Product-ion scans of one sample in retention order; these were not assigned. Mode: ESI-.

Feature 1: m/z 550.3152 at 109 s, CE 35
**+++ (over 40%)** 265.147, 279.162
**++ (10 to 40%)** 96.960, 100.933, 156.909, 248.270, 254.148, 277.182, 309.805, 382.333, 408.263, 456.888, 490.818, 526.430
**+ (up to 10%)** 117.911, 343.070

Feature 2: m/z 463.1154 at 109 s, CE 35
**+++ (over 40%)** 311.167
**++ (10 to 40%)** 174.955, 357.262, 379.154, 417.319
**+ (up to 10%)** 70.021, 112.985, 146.960, 168.988, 183.011, 218.985, 225.007, 242.942, 274.000, 277.183, 295.226, 311.198, 327.178, 375.274, 379.210, 399.194, 418.971

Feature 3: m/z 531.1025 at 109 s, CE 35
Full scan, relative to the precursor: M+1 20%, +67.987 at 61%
**+++ (over 40%)** 311.167
**++ (10 to 40%)** 174.955, 379.154
**+ (up to 10%)** 100.933, 110.070, 112.985, 158.974, 210.169, 242.942, 265.147, 350.733, 425.274, 435.861

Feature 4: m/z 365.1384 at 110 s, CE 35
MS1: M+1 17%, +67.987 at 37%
**+++ (over 40%)** 297.151
**++ (10 to 40%)** 112.985
**+ (up to 10%)** 67.987, 68.989, 82.012, 102.977, 128.959, 174.019, 177.857, 183.011, 215.127, 231.983, 297.242, 316.702, 319.226, 334.186

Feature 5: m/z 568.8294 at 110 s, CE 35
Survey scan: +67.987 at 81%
**+++ (over 40%)** 112.985, 248.959, 297.152, 311.167
**++ (10 to 40%)** 180.972, 265.146, 325.183
**+ (up to 10%)** 136.986, 161.101, 179.090, 261.851, 264.933, 404.406

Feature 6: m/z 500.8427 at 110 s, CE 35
**+++ (over 40%)** 112.985, 297.152, 454.301
**++ (10 to 40%)** 100.933, 158.975, 248.959, 265.146, 365.139
**+ (up to 10%)** 83.947, 103.949, 169.097, 173.920, 201.248, 264.934, 334.773, 364.314, 422.246, 454.269, 472.466

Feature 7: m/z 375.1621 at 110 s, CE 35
**+++ (over 40%)** 291.198
**++ (10 to 40%)** 96.960, 112.985, 134.066, 134.072, 154.176, 176.060, 242.186, 292.083, 299.208, 329.045, 329.219, 357.010, 359.011, 360.165, 365.937

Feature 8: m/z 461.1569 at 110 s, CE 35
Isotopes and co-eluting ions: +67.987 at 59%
**+++ (over 40%)** 325.182
**++ (10 to 40%)** 393.170
**+ (up to 10%)** 81.079, 87.113, 120.857, 218.903, 247.177, 309.171, 325.160, 355.197, 431.929

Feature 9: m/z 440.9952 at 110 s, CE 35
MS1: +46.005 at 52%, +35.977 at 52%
**+++ (over 40%)** 68.995, 112.985, 311.167
**++ (10 to 40%)** 96.959, 99.035, 103.898, 121.029, 167.082, 221.992, 232.944, 233.227, 297.151, 300.073, 363.202, 374.362, 395.241, 395.266

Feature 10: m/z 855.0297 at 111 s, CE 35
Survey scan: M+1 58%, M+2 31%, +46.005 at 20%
**+++ (over 40%)** 100.933, 115.920, 158.974, 311.167
**++ (10 to 40%)** 102.138, 129.944, 222.026, 230.836, 257.883, 277.039, 546.879

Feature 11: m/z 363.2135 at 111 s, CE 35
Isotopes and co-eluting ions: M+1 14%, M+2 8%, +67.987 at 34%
**+++ (over 40%)** 295.226
**++ (10 to 40%)** 96.959, 225.006, 277.216, 279.162, 299.025, 301.216, 317.209, 363.213
**+ (up to 10%)** 98.921, 99.114, 145.142, 171.102, 195.138, 208.976, 210.130, 246.156, 257.226, 265.147, 282.993, 299.042, 345.243

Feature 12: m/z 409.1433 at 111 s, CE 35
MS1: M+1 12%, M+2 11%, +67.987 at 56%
**+++ (over 40%)** 325.182
**++ (10 to 40%)** 96.959
**+ (up to 10%)** 84.942, 90.880, 143.082, 164.957, 183.011, 241.211, 311.167, 333.206, 401.764

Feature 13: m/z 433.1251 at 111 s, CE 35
**+++ (over 40%)** 112.985, 297.151
**++ (10 to 40%)** 227.046, 365.138
**+ (up to 10%)** 104.094, 129.988, 153.993, 179.093, 183.012, 265.145, 327.166, 327.202

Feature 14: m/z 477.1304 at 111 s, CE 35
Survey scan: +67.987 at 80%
**+++ (over 40%)** 325.182
**+ (up to 10%)** 104.953, 112.985, 132.122, 144.032, 157.171, 158.975, 202.936, 288.100, 325.204, 392.974, 393.170

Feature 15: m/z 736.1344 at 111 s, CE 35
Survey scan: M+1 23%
**+++ (over 40%)** 736.135
**++ (10 to 40%)** 311.167, 706.088
**+ (up to 10%)** 95.005, 109.081, 143.818, 178.057, 256.884, 269.334, 269.875, 316.679, 437.895, 448.483

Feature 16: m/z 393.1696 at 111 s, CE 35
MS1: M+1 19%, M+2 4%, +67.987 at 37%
**+++ (over 40%)** 325.183
**+ (up to 10%)** 183.011

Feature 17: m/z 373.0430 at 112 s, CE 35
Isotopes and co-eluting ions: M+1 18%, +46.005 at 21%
**+++ (over 40%)** 327.202, 327.239, 357.012
**++ (10 to 40%)** 90.077, 126.163, 151.075, 151.086, 155.176, 225.006, 283.178, 297.192, 305.213, 327.166, 373.045

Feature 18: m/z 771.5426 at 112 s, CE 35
**+++ (over 40%)** 325.182
**++ (10 to 40%)** 112.985, 155.958, 181.190, 192.962, 254.950, 277.183, 279.162, 286.703, 311.167, 699.502
**+ (up to 10%)** 122.857

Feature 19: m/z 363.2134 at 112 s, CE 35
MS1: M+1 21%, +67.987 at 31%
**+++ (over 40%)** 297.151
**++ (10 to 40%)** 112.985
**+ (up to 10%)** 120.082, 129.059, 155.071, 167.070, 183.011, 184.018, 279.161, 297.242, 301.021, 319.226

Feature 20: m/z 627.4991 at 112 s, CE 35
**+++ (over 40%)** 295.226, 311.167
**++ (10 to 40%)** 112.985, 146.861, 154.170, 158.975, 186.928, 208.759, 277.216, 279.164, 291.200, 315.762, 325.183, 326.188, 381.246, 468.727, 481.858, 581.353

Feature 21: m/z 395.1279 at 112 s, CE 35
**+++ (over 40%)** 311.167
**++ (10 to 40%)** 174.955
**+ (up to 10%)** 67.063, 116.928, 132.827, 146.960, 160.825, 167.970, 183.011, 184.019, 220.255, 221.833, 236.849, 238.028, 242.942, 293.211, 327.180

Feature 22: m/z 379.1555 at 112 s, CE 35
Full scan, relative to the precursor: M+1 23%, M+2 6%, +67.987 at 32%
**+++ (over 40%)** 312.170
**++ (10 to 40%)** 296.230
**+ (up to 10%)** 63.081, 79.079, 83.053, 129.137, 141.088, 183.976, 294.215, 295.785, 311.168, 316.196, 344.302

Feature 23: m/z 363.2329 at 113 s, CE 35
**+++ (over 40%)** 295.226
**++ (10 to 40%)** 277.216, 279.162, 299.025, 301.216, 317.208
**+ (up to 10%)** 61.010, 65.913, 156.054, 171.101, 195.138, 198.826, 224.167, 225.006, 255.141, 257.225, 282.994, 347.319, 363.234

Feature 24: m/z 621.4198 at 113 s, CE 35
**+++ (over 40%)** 112.985, 325.183
**++ (10 to 40%)** 104.978, 130.849, 153.959, 158.974, 248.959, 265.146, 279.162, 293.179, 295.227, 311.168, 316.946, 374.180, 398.100, 601.098, 614.916

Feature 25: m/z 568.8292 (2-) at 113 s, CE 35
**+++ (over 40%)** 112.985, 173.400, 173.410, 248.959, 311.166, 325.183
**++ (10 to 40%)** 122.966, 123.181, 149.137, 180.972, 207.584, 293.103, 294.583, 297.152, 304.930, 316.945, 332.920, 483.576, 508.339, 525.682, 543.718, 950.458

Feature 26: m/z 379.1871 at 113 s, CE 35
**+++ (over 40%)** 311.167
**++ (10 to 40%)** 295.226
**+ (up to 10%)** 146.960, 174.955, 183.011, 184.019, 195.138, 219.098, 277.216, 291.120, 293.212, 315.192

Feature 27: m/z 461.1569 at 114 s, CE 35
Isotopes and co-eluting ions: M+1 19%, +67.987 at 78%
**+++ (over 40%)** 325.182
**++ (10 to 40%)** 393.170
**+ (up to 10%)** 151.159, 183.011, 215.244, 241.053, 282.069, 294.346, 325.160, 325.205, 330.316, 431.329

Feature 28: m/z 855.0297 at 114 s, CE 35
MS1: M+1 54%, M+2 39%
**+++ (over 40%)** 100.933, 115.920, 158.974, 285.827, 325.183, 355.700, 676.802
**++ (10 to 40%)** 123.150, 152.038

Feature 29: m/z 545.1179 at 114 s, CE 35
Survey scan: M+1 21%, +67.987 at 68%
**+++ (over 40%)** 325.183
**++ (10 to 40%)** 393.170
**+ (up to 10%)** 95.042, 112.985, 120.077, 158.975, 159.037, 243.795, 303.154, 316.983, 473.702, 499.307

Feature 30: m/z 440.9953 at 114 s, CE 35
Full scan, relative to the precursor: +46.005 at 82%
**+++ (over 40%)** 112.985, 395.241
**++ (10 to 40%)** 68.995, 83.995, 96.959, 180.188, 221.175, 253.814, 311.166, 365.972

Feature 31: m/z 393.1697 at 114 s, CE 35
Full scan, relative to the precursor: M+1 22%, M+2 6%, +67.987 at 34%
**+++ (over 40%)** 325.182
**+ (up to 10%)** 183.011, 257.153

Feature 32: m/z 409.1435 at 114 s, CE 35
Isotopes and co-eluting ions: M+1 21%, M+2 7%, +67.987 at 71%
**+++ (over 40%)** 325.183
**+ (up to 10%)** 81.977, 83.920, 89.068, 89.893, 93.124, 183.003, 183.011, 183.806, 184.934, 214.876, 225.099, 330.214, 386.714

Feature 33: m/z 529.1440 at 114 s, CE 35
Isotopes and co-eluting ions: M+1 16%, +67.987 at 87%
**+++ (over 40%)** 325.183
**++ (10 to 40%)** 158.974, 393.170
**+ (up to 10%)** 80.965, 84.006, 96.959, 100.933, 115.838, 147.073, 312.691, 368.950, 384.356

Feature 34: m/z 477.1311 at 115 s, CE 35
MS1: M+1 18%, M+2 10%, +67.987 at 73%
**+++ (over 40%)** 325.182
**++ (10 to 40%)** 393.170
**+ (up to 10%)** 100.933, 183.010, 204.977, 246.956, 248.039, 254.284, 318.092, 324.872, 401.745, 409.132

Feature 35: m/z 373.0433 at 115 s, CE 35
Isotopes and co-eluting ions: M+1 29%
**+++ (over 40%)** 305.214, 357.012
**++ (10 to 40%)** 103.934, 105.134, 119.036, 189.195, 225.006, 245.258, 259.224, 301.874, 327.239, 356.940

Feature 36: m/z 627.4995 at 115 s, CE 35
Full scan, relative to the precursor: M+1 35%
**+++ (over 40%)** 295.226
**++ (10 to 40%)** 120.979, 267.002, 293.177, 325.183, 339.198
**+ (up to 10%)** 89.892, 100.933, 125.886, 262.224, 293.790

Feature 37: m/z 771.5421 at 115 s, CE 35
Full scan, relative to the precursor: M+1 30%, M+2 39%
**+++ (over 40%)** 325.182
**+ (up to 10%)** 96.092, 121.985, 131.026, 138.870, 138.877, 158.850, 183.011, 213.089, 289.924, 473.128, 593.181

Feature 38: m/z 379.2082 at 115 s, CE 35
**+++ (over 40%)** 295.226, 311.167
**++ (10 to 40%)** 174.955, 277.215
**+ (up to 10%)** 113.908, 146.960, 183.011, 204.915, 293.211, 315.192

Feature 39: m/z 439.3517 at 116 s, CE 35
**+++ (over 40%)** 173.404
**++ (10 to 40%)** 67.898, 82.598, 83.697, 86.762, 91.149, 94.526, 96.672, 105.616, 105.623, 110.697, 115.201, 180.680

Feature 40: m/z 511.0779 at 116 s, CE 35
**+++ (over 40%)** 225.006, 333.072, 465.168
**++ (10 to 40%)** 223.027, 291.199, 315.062, 325.183, 326.186, 357.012, 373.044
**+ (up to 10%)** 104.866, 200.760, 211.957, 225.998, 228.014, 359.187, 447.060

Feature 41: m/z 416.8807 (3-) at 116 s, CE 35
**+++ (over 40%)** 147.301, 147.310, 147.320, 147.329, 173.401, 173.410, 248.959
**++ (10 to 40%)** 125.957, 134.385, 147.292, 147.338, 177.999, 180.972, 193.053, 260.116, 261.047, 297.807, 305.731, 312.057, 370.288, 613.786, 885.652

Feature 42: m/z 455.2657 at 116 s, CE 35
**+++ (over 40%)** 391.232, 409.243, 455.266
**++ (10 to 40%)** 83.060, 112.985, 319.178, 325.182, 387.215
**+ (up to 10%)** 68.059, 105.047, 185.843, 377.463

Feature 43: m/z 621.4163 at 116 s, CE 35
**+++ (over 40%)** 325.183
**++ (10 to 40%)** 112.985, 248.959, 377.979, 512.795
**+ (up to 10%)** 181.947, 183.913, 312.353, 317.891, 354.143, 369.450, 434.860, 479.268

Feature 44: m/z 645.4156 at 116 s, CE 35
**+++ (over 40%)** 325.183
**+ (up to 10%)** 140.158, 305.214, 330.733, 339.198, 395.377

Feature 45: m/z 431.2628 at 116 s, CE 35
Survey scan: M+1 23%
**+++ (over 40%)** 112.985, 293.211, 295.227, 363.213
**++ (10 to 40%)** 133.920, 165.937, 197.911, 277.216, 342.839, 373.978, 420.685

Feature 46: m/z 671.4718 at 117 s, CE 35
**+++ (over 40%)** 339.198
**++ (10 to 40%)** 325.183
**+ (up to 10%)** 121.941, 126.029, 140.861, 158.057, 295.227, 334.007, 354.257, 397.118, 409.343, 471.060, 491.076, 533.225

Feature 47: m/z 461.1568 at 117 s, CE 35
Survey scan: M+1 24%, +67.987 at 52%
**+++ (over 40%)** 325.183
**++ (10 to 40%)** 393.170
**+ (up to 10%)** 89.945, 90.962, 133.136, 198.878, 325.205

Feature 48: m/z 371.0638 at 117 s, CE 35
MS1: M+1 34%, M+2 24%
**+++ (over 40%)** 223.027
**++ (10 to 40%)** 70.972, 79.054, 110.972, 138.926, 149.008, 325.183

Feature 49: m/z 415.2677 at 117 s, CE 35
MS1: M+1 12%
**+++ (over 40%)** 369.285
**++ (10 to 40%)** 96.040, 143.118, 204.816, 253.023, 256.201, 268.217, 379.849

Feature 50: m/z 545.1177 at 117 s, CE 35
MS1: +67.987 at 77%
**+++ (over 40%)** 325.183
**++ (10 to 40%)** 158.975, 393.169, 481.296, 499.308
**+ (up to 10%)** 72.946, 100.933, 112.985, 171.041

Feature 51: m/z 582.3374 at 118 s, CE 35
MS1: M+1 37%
**+++ (over 40%)** 297.242, 522.318
**++ (10 to 40%)** 325.183, 339.198
**+ (up to 10%)** 74.038, 106.889, 118.951, 166.009, 182.974, 220.781, 224.069, 355.902, 362.441, 368.262, 410.410, 552.129

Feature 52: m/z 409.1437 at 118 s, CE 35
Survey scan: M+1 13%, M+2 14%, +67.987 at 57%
**+++ (over 40%)** 325.183
**++ (10 to 40%)** 341.195
**+ (up to 10%)** 68.935, 84.991, 183.011, 205.034, 313.199, 327.072, 368.016

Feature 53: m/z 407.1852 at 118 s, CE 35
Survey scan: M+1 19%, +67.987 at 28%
**+++ (over 40%)** 339.198
**+ (up to 10%)** 102.956, 183.011, 186.928, 216.031, 225.057, 254.915, 339.222

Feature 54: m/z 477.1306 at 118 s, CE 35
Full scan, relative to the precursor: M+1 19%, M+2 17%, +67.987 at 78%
**+++ (over 40%)** 325.183
**++ (10 to 40%)** 341.195, 393.169
**+ (up to 10%)** 86.882, 137.854, 339.199, 425.411

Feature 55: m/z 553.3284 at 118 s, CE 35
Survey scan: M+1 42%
**+++ (over 40%)** 100.933, 112.985, 115.920, 158.975
**++ (10 to 40%)** 73.002, 100.036, 122.985, 136.859, 221.840, 248.959, 262.932, 290.902, 295.226, 316.947, 325.181, 402.942, 488.352
**+ (up to 10%)** 85.070

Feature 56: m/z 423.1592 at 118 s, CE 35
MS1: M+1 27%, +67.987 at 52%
**+++ (over 40%)** 339.198
**+ (up to 10%)** 66.973, 96.959, 179.986, 183.011, 186.928, 241.788, 254.916, 261.977, 325.183, 344.027, 359.012, 365.771

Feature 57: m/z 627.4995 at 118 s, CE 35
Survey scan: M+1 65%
**+++ (over 40%)** 295.226, 339.198
**++ (10 to 40%)** 122.897, 407.185, 578.606
**+ (up to 10%)** 132.987, 168.058, 175.057, 186.929, 214.925

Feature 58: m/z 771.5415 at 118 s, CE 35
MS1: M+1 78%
**+++ (over 40%)** 325.182
**++ (10 to 40%)** 305.214, 327.004, 333.138, 339.198, 424.428, 641.608, 705.107
**+ (up to 10%)** 97.019, 168.958

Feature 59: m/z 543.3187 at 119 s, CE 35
**+++ (over 40%)** 339.198, 543.318
**++ (10 to 40%)** 186.928, 407.186
**+ (up to 10%)** 75.975, 95.872, 96.960, 99.900, 136.986, 254.916, 322.902, 391.041, 409.197, 449.306, 478.077, 493.683

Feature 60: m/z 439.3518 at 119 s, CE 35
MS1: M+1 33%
**+++ (over 40%)** 75.960, 147.885, 153.884, 198.971, 290.204

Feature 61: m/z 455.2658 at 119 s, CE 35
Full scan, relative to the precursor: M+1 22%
**+++ (over 40%)** 391.232, 409.243, 455.266
**++ (10 to 40%)** 96.959
**+ (up to 10%)** 101.920, 105.050, 105.917, 112.985, 280.015, 286.865, 294.325, 313.948, 315.956, 325.183, 361.272

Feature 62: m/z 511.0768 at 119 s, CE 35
**+++ (over 40%)** 225.006, 333.072, 465.168
**++ (10 to 40%)** 78.993, 99.048, 223.027, 236.001, 291.197, 315.061, 325.183, 326.186, 357.011

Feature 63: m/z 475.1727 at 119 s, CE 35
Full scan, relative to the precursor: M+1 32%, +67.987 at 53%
**+++ (over 40%)** 339.198
**++ (10 to 40%)** 407.185
**+ (up to 10%)** 90.047, 109.038, 112.899, 183.011, 186.928, 195.978, 214.754, 233.044, 254.916, 282.103, 322.903, 386.333

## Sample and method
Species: Homo sapiens
Acquired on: Obitrap ID-X Tribrid
Decomposition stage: Fresh
Method: HILIC, negative ESI, metabolomics
Material: tibial bone
Time: 2-10 days (fresh, pre-placement)
Clinical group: deceased body donor
Title: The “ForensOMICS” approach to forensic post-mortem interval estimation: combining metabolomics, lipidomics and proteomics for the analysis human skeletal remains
